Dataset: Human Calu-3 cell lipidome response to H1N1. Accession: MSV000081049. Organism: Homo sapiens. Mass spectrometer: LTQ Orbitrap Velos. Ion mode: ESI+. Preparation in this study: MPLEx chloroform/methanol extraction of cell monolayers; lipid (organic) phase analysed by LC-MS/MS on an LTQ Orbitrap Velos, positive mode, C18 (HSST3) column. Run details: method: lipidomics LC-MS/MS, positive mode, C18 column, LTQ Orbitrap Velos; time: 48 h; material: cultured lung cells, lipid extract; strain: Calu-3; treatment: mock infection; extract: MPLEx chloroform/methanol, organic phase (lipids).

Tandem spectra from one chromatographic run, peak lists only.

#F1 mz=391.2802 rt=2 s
intense (>50%): 148.9127	279.1001
moderate (10-50%): 113.0182	166.9293	260.9841
faint (<10%): 71.0582	346.0179	350.9110	363.9277	373.0494

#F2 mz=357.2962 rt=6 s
intense (>50%): 316.8546
moderate (10-50%): 115.0378	227.9225	237.9184	267.9642	276.8123	278.8103	279.9531	288.8059	326.8499	333.8883
faint (<10%): 177.0428	260.8000	265.9379	269.0786	286.8080	287.0032	331.8724

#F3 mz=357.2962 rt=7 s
intense (>50%): 245.0784
moderate (10-50%): 114.9479	132.9465	226.9640
faint (<10%): 113.1481	301.1064	311.9606	312.9372	313.8972	315.7828	330.9343	333.9269	338.9908	339.9713	341.0160

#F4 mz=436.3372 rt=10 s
intense (>50%): 98.9831
moderate (10-50%): 210.9473	212.9442	409.7820
faint (<10%): 100.9870	105.0684	138.9914	149.0220	211.9511	318.8526	320.8486	344.8899	348.0234	368.8819	369.7422	371.7374	379.7343	419.7779

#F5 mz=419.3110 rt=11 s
intense (>50%): 149.0215	320.8506	363.8961	369.7399	409.7818
moderate (10-50%): 111.0902	140.9883	156.9464	318.8523	328.8468	330.8461	365.7433	373.8927	375.7378	379.7354	392.7900	396.7870
faint (<10%): 138.9907

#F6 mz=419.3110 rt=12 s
intense (>50%): 275.1021
moderate (10-50%): 85.0489	127.0912	148.9646	293.2209	391.9352
faint (<10%): 71.1034	265.2179	273.9965	297.1750	356.9450	358.9103	374.0941	374.9990	378.9734	401.0253	401.6815	402.3264

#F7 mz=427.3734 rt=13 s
intense (>50%): 111.0428	129.0531
moderate (10-50%): 101.0587	269.2072
faint (<10%): 100.9454	136.0595	147.0633	164.9249	184.8876	286.8336	312.7695	318.8467	372.8798	385.2009	392.8046	412.5065

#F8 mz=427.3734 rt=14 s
intense (>50%): 269.1115
moderate (10-50%): 129.0610	287.1381
faint (<10%): 381.7080	409.1788	410.3529

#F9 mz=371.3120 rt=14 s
intense (>50%): 111.0428	129.0531
moderate (10-50%): 101.0587	138.9913	147.0633	195.0334	285.0060	316.8546
faint (<10%): 116.9668	128.9520	184.8866	276.8126	286.8258	326.8484	329.0809	344.8856	355.0649	361.9587

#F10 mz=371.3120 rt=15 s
intense (>50%): 259.1407
moderate (10-50%): 129.0220	146.9983	241.0698	355.0272
faint (<10%): 111.0094	325.9791	353.1362	354.1470	356.0204

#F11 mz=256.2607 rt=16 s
intense (>50%): 238.2141
moderate (10-50%): 213.7635	214.9319	215.9500	220.1875	239.0935
faint (<10%): 97.1267	121.9937	124.1504	127.0837	129.0591	136.0866	171.1990	196.1330	197.1047	210.1414	212.8504	221.2557

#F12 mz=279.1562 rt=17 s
intense (>50%): 205.0073
moderate (10-50%): 149.0422	166.9911	261.2831
faint (<10%): 175.0890	175.9996	181.0704	219.1397	234.9186	238.0650	243.2029	251.1913

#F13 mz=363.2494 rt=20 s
intense (>50%): 247.1150
moderate (10-50%): 99.0635	149.0374	265.1195	345.1410
faint (<10%): 303.2371	304.0215	317.6650	321.8656	323.0192	327.1418	346.1703

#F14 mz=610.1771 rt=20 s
intense (>50%): 355.0656
moderate (10-50%): 149.0431	221.0816	239.0921	281.0478	285.0063	299.0583	400.9796
faint (<10%): 167.0535	266.9958	344.9727	415.0321	418.9897

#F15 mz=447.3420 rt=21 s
intense (>50%): 407.7836
moderate (10-50%): 149.0216	179.0329	318.8525	356.8974	358.8940	417.7795
faint (<10%): 108.9860	123.1554	219.7508	227.9840	310.8265	323.3825	328.8492	332.2549	349.8471	351.8812	389.7678

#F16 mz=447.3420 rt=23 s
intense (>50%): 141.1604	289.2025	307.2208
moderate (10-50%): 99.0792	148.8986	405.9778	428.7696	429.6589	431.1219
faint (<10%): 85.0466	167.0678	341.2438	364.9973	384.1087	405.2809	406.7647	420.5104	436.9269

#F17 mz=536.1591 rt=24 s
intense (>50%): 149.0429	281.0477	299.0580
moderate (10-50%): 167.0533	221.0813	341.0141	344.9721	359.0233	415.0313
faint (<10%): 147.0636	223.0604	225.0403	227.9222	229.9222	239.0917	326.9624	355.0638	407.7824

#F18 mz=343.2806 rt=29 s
intense (>50%): 320.8504
moderate (10-50%): 229.9208	316.8560	330.8461
faint (<10%): 101.9720	148.9870	211.9106	227.9234	231.9179	239.9169	240.2298	241.9158	280.8079	290.8015	302.8419	318.8509	319.8554	326.8491

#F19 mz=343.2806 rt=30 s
intense (>50%): 231.1208
moderate (10-50%): 119.0075	240.2993	243.0894	302.7820	325.1199	326.2567
faint (<10%): 113.0301	162.9634	183.0701	199.1440	269.1255	280.9916	282.0786	287.1555	300.9385	301.8534	308.1961

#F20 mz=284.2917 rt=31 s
intense (>50%): 266.1484	267.2096
moderate (10-50%): 224.0684	239.1491	242.8358	248.2026
faint (<10%): 96.1311	127.0604	177.8845	179.8816	210.1047	222.9653	225.1799	228.2740	228.9992	238.1369	241.1996	249.1917

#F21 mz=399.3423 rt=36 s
intense (>50%): 111.0427	129.0531	199.0702
moderate (10-50%): 101.0586	143.0085	255.1927	299.1578	367.7415
faint (<10%): 98.9834	101.0951	124.9979	147.0638	156.8867	200.7784	237.2347	300.0805	376.7452	377.7373

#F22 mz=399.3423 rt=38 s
intense (>50%): 255.1153	299.0998
moderate (10-50%): 128.9897	199.0843	273.1736	382.0103
faint (<10%): 111.0518	299.9560	333.9206	339.0650	339.9001	355.0711	357.8978	358.8455	372.8963	381.1090

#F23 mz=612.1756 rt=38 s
intense (>50%): 355.0649	357.0635
moderate (10-50%): 149.0426	221.0813	223.0783	281.0464	283.0434	285.0059	287.0027	299.0571	301.0572	356.0656	402.9758
faint (<10%): 222.0816	239.0953	286.0082	318.8495	417.0276

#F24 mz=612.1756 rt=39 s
intense (>50%): 355.1398	357.0169
moderate (10-50%): 356.0518
faint (<10%): 221.0288	223.0664	254.8465	266.9745	281.0433	310.0036	357.8396	370.9994	372.0527	373.1354	552.1537	571.8084	579.2096	593.7252	595.1199

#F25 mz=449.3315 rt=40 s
intense (>50%): 409.7822
moderate (10-50%): 109.0747	179.0327	181.0312	358.8950	360.8917	419.7800
faint (<10%): 213.7719	284.1588	318.8505	320.8531	359.8958	368.8671	381.8521	405.2153	408.7870	421.9083

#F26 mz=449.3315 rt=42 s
intense (>50%): 431.0806	432.1263	433.0512
moderate (10-50%): 109.0635	141.1191	148.9856	225.1995	290.3004	386.0626	389.9450	390.9731	407.7374	408.8689	412.9245	414.3428	427.1960
faint (<10%): 344.9626	405.7065

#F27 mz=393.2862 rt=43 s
intense (>50%): 149.0502	149.9672	151.0152	280.1820	281.1413	375.0959	375.7784
moderate (10-50%): 113.1304	114.1268	261.2045	262.0253	278.9831	316.3828	321.1399	334.9249	351.7989	365.7308	384.8170

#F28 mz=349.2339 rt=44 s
intense (>50%): 233.0712	247.1106	331.1747
moderate (10-50%): 85.0227	148.9742	250.8042	307.8096	332.1863
faint (<10%): 191.0590	196.8283	205.0059	265.0359	286.8869	288.9401	303.0833	307.1527	308.9485	340.2612

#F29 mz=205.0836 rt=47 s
intense (>50%): 163.8672	187.1905
moderate (10-50%): 145.0962	147.1229	148.9936
faint (<10%): 103.0552	116.0869	135.1016	141.0210	159.1035	179.1313

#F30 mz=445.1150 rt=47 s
intense (>50%): 356.8961	405.7857
moderate (10-50%): 138.9915	179.0332	316.8550	359.0251	415.7817
faint (<10%): 187.1223	235.7908	236.2905	263.9576	341.0102	393.7832	409.2576

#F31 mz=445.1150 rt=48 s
intense (>50%): 429.0571
moderate (10-50%): 427.0455	428.1138
faint (<10%): 329.0337	336.2648	340.9308	359.9885	368.7786	400.3702	403.8305	417.9433	429.9285	436.7968

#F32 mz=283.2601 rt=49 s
intense (>50%): 265.1741
moderate (10-50%): 247.2065	265.9398
faint (<10%): 89.0403	109.1125	133.0808	135.1248	149.1875	157.0320	177.1408	185.1110	198.1217	199.0681	221.2718	223.1004	237.2250	248.3090	255.1943

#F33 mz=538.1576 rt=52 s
intense (>50%): 521.1315
moderate (10-50%): 281.0363	283.0085	505.0939
faint (<10%): 269.9428	282.1072	477.8978	478.8918	496.7088	520.1816

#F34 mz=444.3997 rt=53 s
intense (>50%): 402.8446	426.7476
moderate (10-50%): 123.0434	230.8727	252.1250	271.3016	292.7512	305.1850	343.7081	368.8529	380.8796	382.1337	384.3367	385.9459	386.9010	399.3602	401.0913	425.9781

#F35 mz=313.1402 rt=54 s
intense (>50%): 111.0428	129.0532	183.0993	280.8087
moderate (10-50%): 109.0996	115.9628	121.8904	255.8862	271.1634	276.8134	289.8111	290.8045

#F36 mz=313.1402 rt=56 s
intense (>50%): 183.0270	205.0841	295.1602
moderate (10-50%): 129.0624	149.0276	153.0991	177.1331	201.1576	221.0758	234.1254	239.1576	241.1567	253.1186	254.0523	267.2408	271.8872	281.2564	296.1652

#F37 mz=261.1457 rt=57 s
intense (>50%): 217.0451	243.1063	244.0490
moderate (10-50%): 100.1001	107.0791	163.1855	187.0383	189.1273	198.1654	198.9057	201.0408	201.9139	215.1910	217.9113	219.9232	225.2053	229.9217	233.1911

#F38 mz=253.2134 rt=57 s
intense (>50%): 229.9208
moderate (10-50%): 239.9159	253.2128
faint (<10%): 95.0845	109.1004	138.9912	140.9891	211.9099	235.1671	235.2021

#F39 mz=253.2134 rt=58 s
intense (>50%): 235.1760
moderate (10-50%): 207.0439	217.1451
faint (<10%): 95.1111	125.1010	147.0902	151.0694	155.1745	167.1764	177.0066	179.0638	193.1535	194.9605	197.0173	211.0945	211.8637	225.1248	236.0237

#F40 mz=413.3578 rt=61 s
intense (>50%): 367.7414
moderate (10-50%): 101.0583	111.0427	129.0530	301.1371	377.7358	390.7574
faint (<10%): 107.0714	164.1256	166.9572	189.0118	293.1661	295.9915	302.1409	322.0766	349.7326	365.7384	387.7339

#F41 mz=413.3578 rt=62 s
intense (>50%): 255.2177	269.1567
moderate (10-50%): 129.0057	273.1284	287.2458	301.1660	369.0804	369.9165	371.9017	372.7661	394.7314
faint (<10%): 278.9637	350.0949	353.8867	367.3063	371.0757	396.2536	400.7278

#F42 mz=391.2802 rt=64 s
intense (>50%): 148.9674	279.0483
moderate (10-50%): 113.0379	166.9784	261.0643
faint (<10%): 71.0505

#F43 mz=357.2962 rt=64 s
intense (>50%): 316.8544
moderate (10-50%): 115.0377	227.9223	267.9645	326.8496
faint (<10%): 115.9624	276.8132	298.8434	317.8551

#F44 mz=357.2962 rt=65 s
intense (>50%): 245.0898
moderate (10-50%): 114.9747	132.9559	227.0388	315.6564	340.0162
faint (<10%): 113.0811	316.8050	339.0015

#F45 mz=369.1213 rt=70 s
intense (>50%): 327.1157
moderate (10-50%): 309.2586	327.9534	351.0916	351.8018
faint (<10%): 129.0928	207.0457	219.0276	238.9901	247.8364	271.1843	281.1332	285.0843	303.1112	306.1372	311.1273	341.1572	352.7643

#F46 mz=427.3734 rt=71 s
intense (>50%): 101.0586	111.0428	129.0530
faint (<10%): 110.9307	131.0086	147.0627	156.1189	172.8874	269.2072	348.2385

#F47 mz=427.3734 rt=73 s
intense (>50%): 269.1093
moderate (10-50%): 128.9685	287.1631
faint (<10%): 111.1085	141.1707	410.1015

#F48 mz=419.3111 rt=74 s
intense (>50%): 127.0466	275.0952
moderate (10-50%): 85.0560	149.0001	293.1815	401.1896
faint (<10%): 167.0777	261.1546	289.2410	355.8831	356.8087	358.9276	374.9415	376.7386	377.7848	378.8155	383.3141	402.0485

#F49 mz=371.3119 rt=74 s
intense (>50%): 111.0427	129.0530
moderate (10-50%): 101.0586	147.0637	195.0326
faint (<10%): 91.0569	96.9036	98.0206	99.1059	138.9913	158.0461	162.1755	193.0899	220.8627	235.7849	285.0049	348.8991	361.9621

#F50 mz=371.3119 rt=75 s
intense (>50%): 259.0953
moderate (10-50%): 128.9496	146.9189	241.0505	355.0089
faint (<10%): 111.0399	353.0916

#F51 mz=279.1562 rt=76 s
intense (>50%): 205.0161
moderate (10-50%): 148.9988	166.9501	261.1795
faint (<10%): 223.0502	237.9037	243.2496	262.0593

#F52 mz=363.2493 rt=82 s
intense (>50%): 247.1613
moderate (10-50%): 149.0889	265.1497	345.0642
faint (<10%): 246.2365	299.9984	303.0250	318.9529	345.9370

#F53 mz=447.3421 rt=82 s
intense (>50%): 358.8939	407.7836
moderate (10-50%): 149.0213	179.0326	318.8529	356.8931	417.7783
faint (<10%): 138.9909	165.8858	181.0314	268.0210	300.8419	316.8524	385.8286	389.7770	393.2938	395.3817	430.8187

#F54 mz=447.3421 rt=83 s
intense (>50%): 141.0338	289.1429	431.0117
moderate (10-50%): 167.0506	307.0993	430.0074
faint (<10%): 85.0857	148.9554	274.9792	315.1735	316.8315	383.9737	386.8904	387.9275	404.8977	405.8516	406.6684	428.8827

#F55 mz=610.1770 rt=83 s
intense (>50%): 355.0653
moderate (10-50%): 149.0430	221.0812	281.0473	285.0060	299.0578	400.9794
faint (<10%): 167.0529	225.0396	229.9197	239.0913	266.9954	344.9725	415.0320	418.9884

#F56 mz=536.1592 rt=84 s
intense (>50%): 149.0429	281.0475	299.0578
moderate (10-50%): 167.0532	221.0810	223.0606	341.0137	344.9717	359.0238	415.0312
faint (<10%): 147.0636	225.0397	227.9222	239.0924	267.9636	326.9626	407.7843	503.0994

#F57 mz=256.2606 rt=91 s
intense (>50%): 238.1729	239.1159
moderate (10-50%): 211.1734	213.0686	213.9432	215.0077	215.8710	220.0861
faint (<10%): 137.0714	142.1401	157.1879	162.0100	172.0555	192.2424	192.8905	195.1552	196.2082	210.1634

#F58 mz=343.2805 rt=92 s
intense (>50%): 320.8503
moderate (10-50%): 229.9214	316.8544	319.8538	330.8455
faint (<10%): 143.0086	227.9274	231.9162	240.2290	250.0665	304.6896	318.8528	326.8481	328.8502

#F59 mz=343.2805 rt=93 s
intense (>50%): 119.0569	231.0847	243.0591
moderate (10-50%): 240.2409	269.2796	283.8515	301.8058	320.8474	325.0952	326.0895
faint (<10%): 101.1003	203.1244	225.0836	230.1291	299.9198	302.8704	315.1567	316.1685

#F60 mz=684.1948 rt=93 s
intense (>50%): 341.0138	355.0655	359.0237
moderate (10-50%): 149.0428	221.0810	225.0397	239.0909	281.0483	285.0060	299.0586	400.9775	429.0829
faint (<10%): 117.8531	167.0541	207.0292	234.0071	402.0189	649.3051

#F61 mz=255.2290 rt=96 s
intense (>50%): 237.1188
moderate (10-50%): 195.1015	219.1663	238.1150
faint (<10%): 97.1339	123.0630	141.1725	149.0797	171.1252	177.0876	191.1486	197.0962	199.2397	201.1180	209.0797	211.0999	213.1052	213.9742

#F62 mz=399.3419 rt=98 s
intense (>50%): 111.0428	129.0530	199.0702
moderate (10-50%): 101.0586	101.0950	143.0090	299.1575
faint (<10%): 98.9831	102.0819	124.9978	147.0636	220.0671	243.0936	255.1908	367.7429	377.7350	381.3096

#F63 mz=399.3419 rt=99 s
intense (>50%): 255.1540	299.1242
moderate (10-50%): 128.9563	199.1154	273.2449	381.3252
faint (<10%): 111.0697	241.1414	255.9843	300.1435	313.8474	335.9053	338.9058	354.9536	356.9425	357.8210	372.7352	382.1310

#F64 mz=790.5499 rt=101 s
intense (>50%): 605.5243
moderate (10-50%): 425.5130	746.4419	756.2108
faint (<10%): 603.5895	606.5955	611.1216	675.3245	703.3395	712.0116	728.1172	731.8466	763.5232	772.8419	776.4148

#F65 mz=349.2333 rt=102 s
intense (>50%): 149.0827	233.0951	247.1020	331.1407
moderate (10-50%): 133.1334	251.1186	265.0738	289.0677	291.0540	295.8582	307.8308	332.2143
faint (<10%): 231.2335	269.0778	270.0669	287.0950	288.0865	332.9868

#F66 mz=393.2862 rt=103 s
intense (>50%): 148.9542	280.1902	281.1203	375.1467
moderate (10-50%): 113.1473	150.0658	151.0564	168.1963	261.1070	262.1504	263.1997	279.2901	332.8669	350.0649	351.7892	352.7842	376.0857	393.2906

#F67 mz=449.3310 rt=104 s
intense (>50%): 431.0942	432.8611
moderate (10-50%): 142.1803	272.9912	289.3182	290.1563	309.1368	345.1144	351.0495	360.8744	364.0957	388.9427	389.7738	404.1674	406.1269	408.9209	423.1816	431.9118

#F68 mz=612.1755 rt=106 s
intense (>50%): 355.1089	357.0264
moderate (10-50%): 356.1121	595.1089
faint (<10%): 221.0649	224.1400	266.9756	281.0251	282.9095	373.1100	431.2241	491.0387	551.8125	554.7634	568.0590	570.8238	579.3903	593.9086

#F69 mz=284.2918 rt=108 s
intense (>50%): 266.2491	267.2314
moderate (10-50%): 175.0416	178.2096	222.9519	224.0749	238.2536	239.2260	240.0241	243.0745	249.2071
faint (<10%): 134.1103	147.8387	173.0204	198.1134	208.1228	229.1508	256.1337

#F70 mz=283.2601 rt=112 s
intense (>50%): 265.1643
moderate (10-50%): 242.0281	247.2555	266.0683
faint (<10%): 81.0990	109.0930	133.1047	155.1151	177.1336	185.1786	199.1646	221.1881	223.1455	227.2255	238.9914	251.1467	267.0182

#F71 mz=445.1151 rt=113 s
intense (>50%): 429.0869
moderate (10-50%): 426.8948	428.3040
faint (<10%): 221.1136	304.8298	306.3245	317.2648	328.9893	340.9583	401.4502	402.7960	403.9229

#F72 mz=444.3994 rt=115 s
intense (>50%): 399.8403	425.9583	427.0610
moderate (10-50%): 222.0746	321.0362	341.4181	349.3155	383.9309	385.0364	389.1584	391.3399	398.0800	401.0480	402.8242	403.7686	422.3874	427.7876	429.3401

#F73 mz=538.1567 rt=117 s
intense (>50%): 521.1676
moderate (10-50%): 281.0508	282.9900	505.1108
faint (<10%): 282.0354	474.9941	477.9086	479.9487	496.0020	519.8270	522.0667

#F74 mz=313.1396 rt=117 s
intense (>50%): 111.0425	129.0530	183.0986	255.8857
moderate (10-50%): 97.1002	101.0580	109.0996	142.9937	147.0618	151.9796	169.0445	254.8951	255.1212	271.1621	280.8078	289.8084	290.8018	290.9427
